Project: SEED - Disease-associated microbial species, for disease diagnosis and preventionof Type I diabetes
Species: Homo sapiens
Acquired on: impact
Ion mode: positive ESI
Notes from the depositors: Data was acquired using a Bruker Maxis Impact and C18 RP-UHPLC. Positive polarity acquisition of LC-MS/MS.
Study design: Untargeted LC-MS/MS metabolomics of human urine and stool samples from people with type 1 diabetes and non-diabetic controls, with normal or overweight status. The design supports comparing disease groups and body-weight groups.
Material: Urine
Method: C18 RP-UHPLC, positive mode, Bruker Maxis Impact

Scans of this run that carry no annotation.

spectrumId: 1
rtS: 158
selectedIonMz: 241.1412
Ion m/z      Int.
=========================
74.929       110
81.033       81
95.048       148
97.027       130
98.975       197
105.035      101
105.070      73
109.028      92
110.085      75
110.975      636
111.978      71
114.091      73
123.081      117
126.055      865
127.060      98
128.986      609
134.998      101
135.084      99
145.008      92
146.997      460
147.998      71
153.020      72
165.006      270
181.053      228
184.172      83
197.048      72
199.065      168
201.042      71
207.032      73
215.061      147
217.075      529
225.045      178
233.070      175
235.087      73
239.175      366
241.141      999
//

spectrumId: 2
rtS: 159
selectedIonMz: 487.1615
Ion m/z      Int.
=========================
209.079      428
210.082      50
241.140      42
243.054      30
261.065      54
299.147      41
301.073      999
302.076      190
303.071      56
//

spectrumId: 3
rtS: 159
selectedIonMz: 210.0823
Ion m/z      Int.
=========================
77.039       66
80.048       36
84.960       43
95.049       122
104.959      36
105.034      318
106.037      37
108.047      41
109.077      44
116.996      42
138.964      106
146.061      80
149.059      156
151.063      999
152.067      144
156.974      203
157.017      45
164.070      95
165.075      84
174.985      467
176.982      86
180.044      42
184.969      146
192.999      39
198.055      82
208.133      532
//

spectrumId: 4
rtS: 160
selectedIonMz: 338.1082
Ion m/z      Int.
=========================
114.090      105
120.080      123
127.039      147
137.060      126
145.006      159
150.096      140
160.988      155
161.061      113
171.028      123
174.983      129
181.054      256
199.059      107
215.054      136
217.074      389
223.149      107
225.045      169
229.074      169
233.073      178
243.055      299
244.059      124
255.061      160
257.071      180
258.966      191
261.066      583
269.069      119
279.094      107
283.085      118
294.920      140
312.928      205
320.224      118
321.130      256
336.154      131
336.185      116
336.229      248
338.108      999
//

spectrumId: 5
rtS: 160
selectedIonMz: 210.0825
Ion m/z      Int.
=========================
79.055       51
84.958       73
93.054       36
98.987       49
102.970      40
105.033      281
106.035      36
122.056      46
131.002      42
138.966      72
149.057      54
150.065      38
151.063      999
152.068      65
156.976      138
158.992      48
162.127      46
164.070      103
174.985      626
175.026      40
176.982      85
180.044      72
184.969      128
192.998      38
198.053      94
199.064      43
208.134      447
//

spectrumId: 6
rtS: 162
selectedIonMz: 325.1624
Ion m/z      Int.
=========================
105.031      82
128.106      58
167.069      46
168.054      41
177.139      68
179.003      45
179.118      80
193.133      60
197.012      49
205.136      53
211.145      84
215.022      68
215.059      55
217.076      43
223.120      51
227.059      52
233.066      134
243.058      95
247.086      59
257.073      51
261.066      42
263.058      45
263.091      51
265.105      57
267.125      68
279.047      273
285.064      46
289.030      87
305.138      160
306.211      76
307.043      162
307.152      322
308.158      61
309.182      47
323.146      630
325.163      999
//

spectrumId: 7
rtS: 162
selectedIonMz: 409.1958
Ion m/z      Int.
=========================
109.028      26
147.114      29
243.053      23
261.063      27
325.135      27
343.142      47
347.163      41
391.194      729
392.199      125
393.203      29
407.188      400
409.190      999
//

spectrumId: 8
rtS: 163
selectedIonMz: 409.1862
Ion m/z      Int.
=========================
124.039      35
203.055      26
227.061      19
230.138      30
261.068      22
268.085      22
323.195      20
347.165      39
391.193      537
392.197      70
407.190      250
409.186      999
//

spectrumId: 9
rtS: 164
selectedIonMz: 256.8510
Ion m/z      Int.
=========================
81.070       212
84.081       250
85.065       44
95.086       108
98.975       117
99.045       67
102.091      999
105.070      132
119.087      88
121.065      54
121.101      43
123.078      55
123.117      401
128.109      122
133.063      63
133.102      69
137.059      104
145.050      397
149.097      54
167.039      63
184.172      57
185.047      51
198.930      45
202.108      510
215.060      51
216.940      60
217.049      45
228.123      55
231.091      43
233.070      59
234.952      511
236.946      89
245.074      63
248.940      47
252.964      219
254.950      50
//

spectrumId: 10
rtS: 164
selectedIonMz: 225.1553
Ion m/z      Int.
=========================
91.054       32
95.061       79
96.068       197
109.075      127
123.091      35
156.975      31
174.985      131
176.980      49
179.155      371
184.970      129
207.150      999
208.153      74
//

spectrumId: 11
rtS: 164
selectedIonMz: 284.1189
Ion m/z      Int.
=========================
95.048       51
95.087       58
105.042      50
107.083      45
125.060      57
135.081      46
145.100      52
161.096      62
163.113      66
167.069      60
168.075      58
172.060      81
177.139      589
178.143      127
181.055      50
191.156      442
192.161      80
197.009      57
205.132      113
207.105      45
215.060      111
217.073      97
219.150      162
221.056      45
223.145      229
233.068      58
237.160      206
245.073      93
247.143      598
248.146      120
261.069      47
265.142      999
266.145      228
269.918      60
282.137      82
284.118      240
//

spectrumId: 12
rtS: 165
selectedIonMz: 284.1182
Ion m/z      Int.
=========================
93.069       51
95.048       32
99.046       52
105.035      88
107.088      39
109.066      38
117.033      32
123.081      69
125.060      80
126.055      77
135.078      38
144.067      55
153.054      63
154.061      55
154.123      41
167.071      91
171.034      56
172.059      87
177.138      97
191.155      156
192.155      33
195.110      73
197.049      33
215.024      33
215.063      62
217.078      71
219.151      75
233.068      62
234.953      55
237.159      165
244.933      49
247.141      164
265.142      999
266.147      235
282.140      89
284.119      146
//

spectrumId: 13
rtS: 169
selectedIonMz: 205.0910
Ion m/z      Int.
=========================
79.054       66
84.960       398
98.976       126
100.991      274
105.035      186
107.052      70
113.034      164
116.998      101
117.037      70
119.002      493
122.043      140
126.044      245
131.001      64
133.018      100
133.057      68
135.081      79
137.012      266
139.053      247
143.000      135
145.018      416
148.058      130
151.028      83
153.017      78
156.974      110
159.032      98
161.014      112
161.065      679
163.028      999
174.985      262
179.021      67
181.039      489
183.082      246
184.970      66
189.044      235
197.013      81
205.091      86
//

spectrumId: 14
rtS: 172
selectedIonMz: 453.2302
Ion m/z      Int.
=========================
151.039      24
181.049      56
239.127      25
251.126      36
283.153      28
349.178      36
391.195      60
435.219      719
436.224      169
437.234      28
451.215      772
453.229      999
//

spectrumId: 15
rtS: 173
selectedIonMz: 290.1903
Ion m/z      Int.
=========================
81.070       148
82.063       84
84.081       122
91.054       60
95.086       92
99.043       174
102.092      562
105.037      74
123.117      411
132.086      55
137.061      128
143.000      94
143.095      136
145.049      973
146.055      65
146.087      70
149.059      80
153.092      100
156.101      58
158.095      65
169.087      73
177.024      60
180.073      70
197.014      92
202.108      999
203.109      75
215.029      71
227.093      71
228.127      91
231.053      61
235.088      61
237.033      58
241.039      57
242.082      55
273.162      61
288.160      110
//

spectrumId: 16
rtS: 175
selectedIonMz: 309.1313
Ion m/z      Int.
=========================
95.061       88
107.049      75
112.086      76
121.064      68
151.038      214
161.094      55
177.050      62
179.001      61
183.074      56
189.044      73
194.068      51
197.012      81
203.057      77
207.101      60
213.045      94
215.024      67
218.156      131
225.072      55
231.052      92
243.090      52
247.087      102
247.131      173
249.064      94
251.176      101
257.072      78
277.040      53
289.143      143
290.178      81
291.124      95
293.137      77
295.042      68
301.098      51
307.117      999
307.153      516
307.202      67
309.131      635
//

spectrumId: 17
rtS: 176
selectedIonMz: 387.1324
Ion m/z      Int.
=========================
193.039      32
195.034      73
213.044      338
214.048      39
231.055      999
232.058      79
249.065      838
250.069      77
385.223      32
387.134      45
//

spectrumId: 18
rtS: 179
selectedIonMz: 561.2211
Ion m/z      Int.
=========================
213.044      112
231.054      403
232.058      33
249.065      737
250.068      67
387.133      999
388.136      186
389.140      35
405.143      58
//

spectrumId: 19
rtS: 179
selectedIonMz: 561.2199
Ion m/z      Int.
=========================
213.044      127
231.054      465
232.058      47
249.065      845
250.068      81
387.133      999
388.136      186
389.140      39
405.143      52
//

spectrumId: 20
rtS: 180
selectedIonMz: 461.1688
Ion m/z      Int.
=========================
213.043      145
231.054      432
232.058      45
247.086      63
249.064      538
250.067      41
287.081      373
288.084      55
305.091      999
306.094      124
//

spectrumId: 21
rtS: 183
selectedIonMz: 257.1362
Ion m/z      Int.
=========================
79.055       57
81.070       59
91.053       59
95.051       108
98.976       50
105.036      94
105.070      57
109.066      45
111.082      72
117.071      64
119.088      49
128.108      96
131.002      47
131.085      50
149.012      120
151.070      46
160.989      67
163.076      48
165.141      65
167.024      53
169.063      60
181.053      176
184.169      100
187.067      50
197.013      60
199.065      284
203.061      101
209.086      49
215.025      114
215.060      174
217.075      999
233.069      237
234.952      268
235.086      560
252.961      73
257.136      414
//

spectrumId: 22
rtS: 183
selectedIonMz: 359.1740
Ion m/z      Int.
=========================
181.054      64
199.065      279
200.066      36
215.058      114
217.075      787
218.079      62
233.069      167
235.085      999
236.089      94
253.095      31
//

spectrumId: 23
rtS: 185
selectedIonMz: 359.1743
Ion m/z      Int.
=========================
105.033      58
137.059      31
163.076      109
181.053      88
195.101      34
197.049      41
199.065      288
203.061      33
215.060      205
217.075      855
218.076      88
233.069      348
234.073      40
235.086      999
236.090      63
253.094      46
357.185      33
359.170      38
//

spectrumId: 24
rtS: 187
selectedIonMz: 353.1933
Ion m/z      Int.
=========================
98.976       46
107.049      21
109.066      26
116.985      31
119.085      24
123.043      33
128.107      66
143.093      60
146.063      23
149.062      29
151.040      25
151.075      22
159.079      25
163.078      23
165.091      23
167.073      39
177.006      35
181.051      30
202.107      29
207.150      47
209.084      22
215.061      32
223.139      22
225.159      116
233.070      52
249.113      31
291.043      31
293.134      28
335.149      32
335.181      52
335.233      24
337.201      26
351.142      128
351.177      264
351.263      59
353.193      999
//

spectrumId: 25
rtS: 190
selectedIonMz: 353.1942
Ion m/z      Int.
=========================
84.082       59
99.043       60
102.091      51
109.099      30
115.039      34
123.116      43
124.120      58
128.107      66
131.087      28
143.096      61
145.051      119
159.067      48
163.125      34
181.049      51
202.107      211
203.112      49
207.148      30
211.059      33
216.124      107
225.159      28
239.174      56
249.109      41
261.098      40
269.070      31
281.188      28
291.119      40
291.154      29
293.136      54
333.164      44
335.150      53
335.194      39
337.209      34
351.178      930
351.264      69
353.194      999
//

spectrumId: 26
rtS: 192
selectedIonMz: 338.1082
Ion m/z      Int.
=========================
95.049       277
98.976       342
105.034      336
121.065      269
135.080      279
149.013      251
157.104      241
161.102      265
163.043      245
167.072      641
175.122      263
179.068      259
181.049      617
193.086      255
205.075      273
215.060      334
235.094      283
247.086      487
251.138      906
257.068      346
258.965      384
259.013      485
268.164      425
271.088      269
279.119      326
294.918      273
304.197      253
312.930      291
319.152      677
320.158      261
321.164      299
322.201      514
323.187      311
336.154      326
336.189      326
338.111      999
//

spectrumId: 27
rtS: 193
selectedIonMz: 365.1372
Ion m/z      Int.
=========================
105.045      68
125.096      76
135.082      89
147.085      149
151.037      75
153.026      70
163.116      80
167.070      999
175.072      68
176.072      67
177.006      68
181.048      151
219.107      87
229.076      122
231.094      112
232.027      80
233.106      95
234.111      85
247.086      179
249.112      230
251.090      284
257.078      77
258.086      82
271.083      94
275.078      116
293.094      134
301.112      86
307.155      91
321.223      80
347.201      98
349.162      276
349.199      266
351.176      74
351.216      136
363.141      236
363.180      312
//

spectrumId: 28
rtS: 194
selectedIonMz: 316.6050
Ion m/z      Int.
=========================
98.975       436
105.033      388
110.975      235
116.986      161
128.068      80
128.986      273
129.070      76
131.086      79
134.996      84
146.997      149
149.060      999
150.063      104
151.040      171
157.065      78
158.996      94
159.080      269
165.007      86
167.070      496
177.007      83
177.054      77
181.050      433
181.086      84
187.075      272
189.008      110
189.091      102
204.079      120
209.048      95
214.015      133
219.102      153
229.039      88
229.074      96
231.096      144
232.026      176
247.050      85
247.085      235
249.113      506
//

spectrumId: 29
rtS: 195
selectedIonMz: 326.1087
Ion m/z      Int.
=========================
98.978       208
99.045       142
110.975      186
116.988      187
123.117      141
128.985      250
140.046      205
145.052      384
146.996      223
153.054      189
159.080      358
167.071      709
169.051      146
170.057      143
175.077      194
181.050      999
187.076      461
189.092      185
201.052      151
202.106      534
209.047      146
214.015      203
219.102      223
229.040      159
230.071      148
231.098      207
232.025      234
247.085      138
248.085      146
249.112      818
250.118      149
296.057      137
307.200      205
323.148      149
324.151      312
324.213      196
//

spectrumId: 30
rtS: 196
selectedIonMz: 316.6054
Ion m/z      Int.
=========================
98.975       432
105.034      424
110.976      179
116.986      210
128.985      188
129.069      68
134.996      80
146.996      127
149.060      999
150.063      113
151.041      117
157.065      86
158.999      79
159.082      263
165.008      63
167.071      460
175.075      67
177.007      107
181.050      495
181.087      107
187.076      297
189.005      62
189.091      130
204.078      108
209.048      93
214.015      86
219.018      66
219.100      169
229.040      99
231.101      95
232.026      119
237.029      74
247.050      83
249.113      498
250.115      85
296.058      70
//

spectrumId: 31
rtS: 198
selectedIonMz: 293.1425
Ion m/z      Int.
=========================
97.064       68
98.976       78
119.002      63
139.052      107
143.001      63
145.017      144
151.038      91
151.069      64
161.014      63
161.067      222
163.029      279
174.072      96
181.046      362
183.077      104
185.083      120
189.045      193
196.086      105
205.090      119
207.055      466
215.022      94
218.101      81
225.067      80
227.061      73
227.104      76
231.060      66
233.070      347
237.027      92
245.072      152
249.118      63
251.081      449
258.963      111
259.087      71
271.131      211
277.094      298
291.120      394
293.143      999
//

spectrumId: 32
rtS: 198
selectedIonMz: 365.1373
Ion m/z      Int.
=========================
151.039      347
151.072      597
160.077      448
167.070      655
171.065      257
175.111      337
181.051      931
207.146      277
211.095      322
211.144      327
217.039      269
217.081      267
219.019      385
221.082      267
225.075      438
225.161      259
231.054      254
235.093      999
245.067      415
247.087      300
251.086      662
267.052      370
279.045      345
285.099      400
291.046      785
307.154      302
309.058      561
335.147      393
347.114      309
347.148      272
349.164      828
349.206      594
351.210      390
363.139      999
363.173      861
363.228      362
//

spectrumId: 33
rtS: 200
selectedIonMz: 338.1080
Ion m/z      Int.
=========================
95.088       189
99.044       131
114.091      170
137.059      275
167.072      321
181.050      306
204.135      164
215.024      125
225.085      137
225.112      314
229.074      180
231.067      121
237.163      127
243.090      229
245.069      129
248.163      221
258.964      190
261.104      371
265.155      999
266.158      325
267.158      226
273.103      167
277.108      178
282.182      504
294.921      155
302.180      148
305.221      136
312.927      179
318.203      176
320.177      208
320.210      173
321.157      143
323.186      169
336.182      390
336.216      352
338.109      515
//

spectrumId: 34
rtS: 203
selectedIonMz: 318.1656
Ion m/z      Int.
=========================
81.070       136
98.976       137
105.035      229
106.037      176
110.977      102
119.083      105
137.094      135
145.102      130
149.060      724
150.063      420
153.054      139
181.051      678
185.090      122
189.044      212
201.009      108
207.052      163
209.045      181
225.023      113
227.027      122
227.062      337
233.070      142
237.027      174
243.033      138
245.071      999
246.074      102
251.079      158
252.194      113
259.091      100
261.042      306
263.079      569
270.203      132
277.096      135
278.102      122
301.099      171
315.657      141
316.159      170
//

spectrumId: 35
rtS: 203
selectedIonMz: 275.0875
Ion m/z      Int.
=========================
81.070       105
107.085      41
109.101      66
110.033      62
119.036      69
123.080      48
133.060      47
133.102      77
135.081      43
142.065      385
149.012      51
151.070      999
153.068      42
159.034      90
160.076      550
167.037      56
171.037      84
177.042      41
181.052      65
185.049      148
189.042      97
201.044      55
203.060      260
209.049      78
215.058      79
220.135      59
227.060      213
229.092      107
231.089      43
234.952      189
245.069      327
247.090      94
252.963      64
255.092      41
257.100      48
263.080      225
//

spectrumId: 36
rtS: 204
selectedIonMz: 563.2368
Ion m/z      Int.
=========================
227.059      37
245.070      133
263.081      219
267.157      37
301.096      387
302.100      53
319.107      999
320.110      149
563.236      81
//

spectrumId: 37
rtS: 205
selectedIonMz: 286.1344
Ion m/z      Int.
=========================
97.064       65
101.061      63
107.085      72
111.080      85
125.059      316
135.024      157
139.074      63
171.031      61
185.044      78
185.076      79
189.039      144
191.075      82
193.070      68
205.101      61
207.050      71
209.118      206
213.070      161
213.105      140
223.055      81
227.059      201
229.094      246
230.093      63
231.052      129
231.082      420
239.088      212
245.070      351
246.074      87
247.104      114
249.064      193
249.091      242
257.098      999
258.100      115
263.080      155
267.074      115
269.097      117
286.135      499
//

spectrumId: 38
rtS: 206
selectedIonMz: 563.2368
Ion m/z      Int.
=========================
227.060      38
245.070      152
247.094      38
263.081      249
285.131      35
301.096      372
302.100      63
319.107      999
320.110      152
563.237      62
//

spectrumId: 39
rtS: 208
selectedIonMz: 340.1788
Ion m/z      Int.
=========================
105.034      677
111.082      135
135.080      155
137.059      193
153.057      171
163.077      711
165.091      138
167.069      238
181.048      999
207.054      187
224.132      229
227.061      172
240.080      183
241.071      169
245.037      145
245.070      425
246.150      142
247.084      144
251.176      292
257.070      242
259.086      229
263.078      262
265.140      159
267.153      142
268.204      189
271.085      144
277.097      234
321.168      168
321.217      193
337.110      195
337.673      486
338.107      392
338.165      682
338.196      338
338.239      175
340.177      524
//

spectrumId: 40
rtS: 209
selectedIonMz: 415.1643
Ion m/z      Int.
=========================
171.034      35
173.060      31
189.044      54
209.049      71
227.060      356
228.063      36
245.070      989
246.073      104
263.081      999
264.084      112
281.092      58
415.165      75
//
